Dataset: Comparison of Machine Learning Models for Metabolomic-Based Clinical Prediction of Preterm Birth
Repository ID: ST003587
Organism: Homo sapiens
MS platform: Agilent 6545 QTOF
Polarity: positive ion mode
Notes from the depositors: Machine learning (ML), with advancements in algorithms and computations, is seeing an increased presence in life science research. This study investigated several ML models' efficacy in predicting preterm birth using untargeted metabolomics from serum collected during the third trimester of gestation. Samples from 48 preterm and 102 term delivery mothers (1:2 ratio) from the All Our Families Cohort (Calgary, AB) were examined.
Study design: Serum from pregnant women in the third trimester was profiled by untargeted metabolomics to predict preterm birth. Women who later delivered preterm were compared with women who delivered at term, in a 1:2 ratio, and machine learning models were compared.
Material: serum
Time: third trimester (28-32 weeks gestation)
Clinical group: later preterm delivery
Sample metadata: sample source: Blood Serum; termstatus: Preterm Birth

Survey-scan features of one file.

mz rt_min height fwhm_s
335.219 8.54 2.9e2 3
121.966 8.54 2.8e2 3
473.145 8.55 4.3e2 5
98.961 8.56 2.9e2 5
305.208 8.57 7.2e2 9
269.208 8.58 5.8e2 3
69.993 8.58 3.0e2 3
186.185 8.58 3.5e2 2
74.975 8.59 3.5e2 2
143.958 8.59 3.0e2 5
282.278 8.59 2.7e2 6
417.282 8.59 1.0e3 8
249.146 8.59 3.6e2 3
142.976 8.59 3.2e2 9
219.898 8.60 4.2e2 55
333.166 8.62 9.8e2 3
593.370 8.64 2.9e2 3
98.984 8.65 4.0e2 5
282.278 8.65 2.5e2 3
350.986 8.66 9.6e2 6
90.008 8.66 3.8e2 7
329.004 8.66 3.4e2 5
352.983 8.66 3.2e2 4
239.125 8.66 3.0e2 2
373.255 8.68 2.7e2 4
121.966 8.68 3.6e2 2
61.508 8.69 4.6e2 19
425.260 8.69 4.3e2 6
327.007 8.69 4.0e2 4
345.203 8.70 4.1e2 4
517.276 8.70 3.0e2 2
361.257 8.71 5.9e2 3
258.279 8.71 5.3e2 8
184.591 8.71 2.7e2 2
343.247 8.71 4.9e2 3
90.976 8.71 3.3e2 5
143.959 8.72 3.1e2 6
117.935 8.73 3.0e2 5
304.299 8.74 5.5e2 5
195.583 8.74 4.0e2 3
363.177 8.75 5.3e2 3
235.166 8.75 4.9e2 4
311.145 8.75 3.3e2 3
97.008 8.75 4.2e2 13
309.159 8.76 8.3e2 4
98.962 8.76 3.6e2 7
282.278 8.76 2.8e2 5
237.146 8.80 7.5e2 4
621.417 8.80 9.0e2 8
295.152 8.80 3.6e2 2
398.240 8.81 6.2e2 4
329.229 8.81 4.0e2 5
351.215 8.81 3.5e2 2
426.299 8.81 4.3e2 4
125.986 8.82 9.3e2 163
381.234 8.82 4.4e2 10
407.182 8.82 3.9e2 3
357.202 8.83 2.7e2 2
163.586 8.84 6.2e2 3
319.187 8.84 3.9e2 10
172.169 8.85 1.1e3 4
425.148 8.85 4.7e2 2
695.453 8.85 4.3e2 11
233.587 8.86 6.8e2 3
432.250 8.86 3.4e2 2
339.214 8.86 3.0e2 1
651.427 8.87 6.0e2 12
367.171 8.87 3.0e2 4
99.003 8.89 3.9e2 12
296.294 8.91 3.6e2 3
121.966 8.91 3.6e2 9
209.190 8.91 3.0e2 3
90.976 8.92 2.8e2 9
92.006 8.92 2.5e2 4
271.086 8.93 7.2e2 4
251.198 8.93 4.4e2 5
323.146 8.93 3.6e2 3
215.095 8.93 4.1e2 2
247.167 8.94 8.4e2 8
120.980 8.94 3.4e2 9
92.503 8.94 3.2e2 8
276.195 8.94 3.1e2 2
281.208 8.95 4.3e2 3
80.993 8.95 2.6e2 3
157.083 8.95 7.5e2 116
140.068 8.95 7.5e2 5
425.213 8.95 5.9e2 5
111.019 8.95 3.6e2 3
607.401 8.96 7.1e2 12
241.177 8.97 9.3e2 4
209.190 8.97 3.5e2 3
520.321 8.98 3.5e2 3
100.075 8.98 2.6e2 3
514.315 9.00 6.5e2 3
330.335 9.00 4.7e2 4
380.254 9.00 3.5e2 4
92.006 9.00 3.1e2 3
395.229 9.00 3.3e2 2
235.166 9.00 2.7e2 3
119.086 9.01 5.6e2 4
234.148 9.01 5.0e2 4
851.395 9.01 5.0e2 2
494.253 9.01 4.4e2 3
498.307 9.01 3.8e2 7
227.082 9.01 3.2e2 3
563.375 9.02 9.0e2 11
295.189 9.02 6.9e2 3
323.160 9.02 5.8e2 5
187.586 9.02 4.1e2 3
98.961 9.03 2.7e2 6
468.307 9.03 6.6e2 4
61.508 9.03 3.5e2 6
90.976 9.04 3.6e2 4
564.378 9.04 2.7e2 3
176.143 9.06 1.2e3 4
476.294 9.06 5.1e2 12
473.145 9.06 4.2e2 6
451.163 9.06 3.6e2 8
69.994 9.07 3.8e2 19
121.966 9.07 3.2e2 8
296.294 9.08 3.1e2 10
290.208 9.08 2.7e2 2
547.343 9.09 3.0e2 4
251.163 9.11 3.2e2 1
111.020 9.11 3.1e2 5
142.976 9.11 3.0e2 2
279.193 9.12 2.9e2 3
519.349 9.13 1.2e3 10
190.159 9.13 5.7e2 6
98.962 9.13 4.1e2 2
335.218 9.13 3.8e2 6
307.223 9.13 3.4e2 4
276.195 9.13 8.1e2 3
99.003 9.13 3.7e2 14
311.145 9.14 2.7e2 2
454.281 9.15 7.1e2 10
90.976 9.16 3.3e2 3
293.208 9.16 3.6e2 3
432.268 9.17 7.7e2 11
425.213 9.17 4.6e2 4
518.323 9.17 4.3e2 4
429.791 9.19 3.4e2 8
111.020 9.19 3.1e2 5
475.323 9.20 1.1e3 10
89.008 9.21 7.0e2 49
112.966 9.21 4.5e2 21
495.190 9.21 4.3e2 2
61.508 9.21 3.3e2 3
324.141 9.21 3.1e2 2
235.166 9.22 3.6e2 12
445.279 9.22 3.4e2 2
542.322 9.22 3.3e2 3
242.118 9.22 3.5e2 2
293.208 9.22 3.5e2 3
116.971 9.22 3.2e2 11
476.325 9.23 3.1e2 5
410.256 9.23 7.4e2 12
432.770 9.23 3.7e2 8
407.778 9.24 3.0e2 2
98.961 9.24 2.6e2 2
105.954 9.25 4.5e2 103
439.229 9.27 4.0e2 5
61.508 9.27 3.0e2 6
593.367 9.28 2.5e2 4
227.200 9.28 1.2e3 4
89.940 9.28 3.2e2 8
388.243 9.29 7.4e2 12
111.020 9.29 3.1e2 5
571.356 9.29 2.8e2 5
305.208 9.30 6.2e2 7
753.495 9.30 4.3e2 10
90.976 9.30 3.7e2 5
247.167 9.30 3.0e2 8
325.197 9.30 5.3e2 4
279.098 9.31 4.8e2 3
69.994 9.33 3.8e2 13
679.458 9.34 7.0e2 8
431.296 9.34 6.8e2 6
92.006 9.34 3.6e2 4
549.341 9.35 4.0e2 10
266.638 9.35 3.8e2 4
383.166 9.36 6.5e2 6
516.305 9.36 3.8e2 3
414.327 9.36 3.2e2 1
494.323 9.37 8.7e2 8
709.469 9.37 6.8e2 12
111.020 9.37 3.6e2 1
365.171 9.37 1.1e3 4
680.462 9.37 2.7e2 5
527.329 9.39 5.3e2 15
269.136 9.39 4.1e2 3
277.177 9.39 3.1e2 5
170.096 9.40 3.2e2 3
502.837 9.40 2.4e2 2
100.076 9.40 3.0e2 4
90.976 9.42 3.5e2 6
274.180 9.42 1.0e3 3
439.229 9.42 3.4e2 2
247.167 9.42 3.3e2 8
527.830 9.43 3.1e2 6
